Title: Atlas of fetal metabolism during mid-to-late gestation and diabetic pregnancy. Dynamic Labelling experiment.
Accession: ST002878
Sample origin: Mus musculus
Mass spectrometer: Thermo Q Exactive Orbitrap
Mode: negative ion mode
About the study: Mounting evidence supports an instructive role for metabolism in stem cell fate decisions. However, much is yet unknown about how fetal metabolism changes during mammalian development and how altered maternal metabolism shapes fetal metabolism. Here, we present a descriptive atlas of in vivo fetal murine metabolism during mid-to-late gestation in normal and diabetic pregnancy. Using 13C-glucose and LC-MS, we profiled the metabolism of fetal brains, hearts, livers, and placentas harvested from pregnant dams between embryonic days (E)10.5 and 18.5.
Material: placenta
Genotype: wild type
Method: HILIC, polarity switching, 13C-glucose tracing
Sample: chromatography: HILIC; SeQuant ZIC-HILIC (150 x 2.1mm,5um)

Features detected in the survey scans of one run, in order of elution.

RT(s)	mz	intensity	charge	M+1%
13	290.0283	3.2e4	-	-
29	169.8323	9.8e3	-	-
33	316.8785	2.7e4	-	-
33	92.9266	1.1e4	-	-
33	167.8354	8.8e3	-	-
36	246.0562	1.3e5	-	-
36	248.0532	4.7e4	-	-
36	210.9304	2.1e4	-	-
36	330.9179	9.9e3	-	-
39	226.0087	2.2e4	-	-
39	125.8988	1.4e4	-	-
39	94.9236	9.1e3	-	-
39	180.9248	9.0e3	-	-
63	167.0524	2.4e4	-	-
63	125.8990	1.5e4	-	-
76	359.8790	9.7e3	-	-
76	595.9626	9.1e3	-	-
79	300.9096	9.3e3	-	-
83	329.8948	9.8e3	-	-
83	296.1130	9.3e3	-	-
86	343.0620	1.9e4	-	-
86	411.0882	1.2e4	-	-
86	156.9536	9.4e3	-	-
99	323.1887	1.9e5	-	-
99	309.1724	1.8e5	-	-
99	810.5271	1.8e5	-	-
102	449.1497	2.2e5	-	-
102	555.2710	2.0e5	-	-
102	299.2580	1.6e5	-	-
102	225.1850	1.6e5	-	-
102	295.2267	8.0e4	-	-
102	167.0526	4.6e4	-	-
106	241.1801	1.9e5	-	-
106	866.5527	1.6e5	-	-
106	223.0273	1.2e5	-	-
106	311.2219	6.7e4	-	-
106	239.0587	5.3e4	-	-
106	386.1809	5.1e4	-	-
108	870.5841	2.3e5	1	53
108	296.2586	2.2e5	-	-
108	761.5428	2.2e5	1	52
108	294.2428	2.0e5	-	-
108	846.5839	1.5e5	-	-
108	616.4688	1.3e5	-	-
108	313.2374	6.9e4	-	-
112	165.0394	2.1e5	-	-
112	326.2326	1.9e5	-	-
112	155.1063	1.8e5	-	-
112	308.2222	1.7e5	-	-
112	199.1331	1.3e5	-	-
112	221.0808	8.2e4	-	-
112	329.2325	7.8e4	-	-
112	215.1641	4.9e4	-	-
112	255.1231	4.2e4	-	-
115	185.1170	1.8e5	-	-
115	159.1012	1.2e5	-	-
115	363.2166	1.2e5	-	-
115	431.2179	9.1e4	-	-
115	271.1179	6.6e4	-	-
115	208.0599	5.4e4	-	-
115	164.0703	5.1e4	-	-
115	139.1114	4.3e4	-	-
115	151.0750	2.9e4	-	-
115	208.0962	2.8e4	-	-
118	148.9511	2.2e5	-	-
118	194.1174	1.6e5	-	-
118	143.0699	1.1e5	-	-
118	381.2023	9.4e4	-	-
118	156.1016	8.6e4	-	-
118	241.1072	7.1e4	-	-
118	211.0965	6.8e4	-	-
118	99.0437	6.8e4	-	-
118	243.1228	6.5e4	-	-
118	229.1071	6.0e4	-	-
118	257.1021	5.7e4	-	-
118	198.1125	5.6e4	-	-
118	269.1023	4.9e4	-	-
118	153.0907	4.7e4	-	-
121	171.0649	2.1e5	-	-
121	173.1170	2.1e5	-	-
121	327.1344	1.9e5	-	-
121	187.1327	1.9e5	-	-
121	185.0806	1.8e5	-	-
121	226.1073	1.7e5	-	-
121	138.0546	1.6e5	-	-
121	187.0963	1.6e5	-	-
121	213.0758	1.5e5	-	-
121	211.1328	1.5e5	-	-
121	183.1013	1.4e5	-	-
121	227.0913	1.3e5	-	-
121	347.2215	1.2e5	-	-
121	165.0179	1.2e5	-	-
121	141.0906	1.1e5	-	-
121	201.1122	1.0e5	-	-
121	169.1219	1.0e5	-	-
121	203.0552	1.0e5	-	-
121	155.0699	9.8e4	-	-
121	139.0750	9.3e4	-	-
121	229.1434	8.3e4	-	-
121	245.1020	8.3e4	-	-
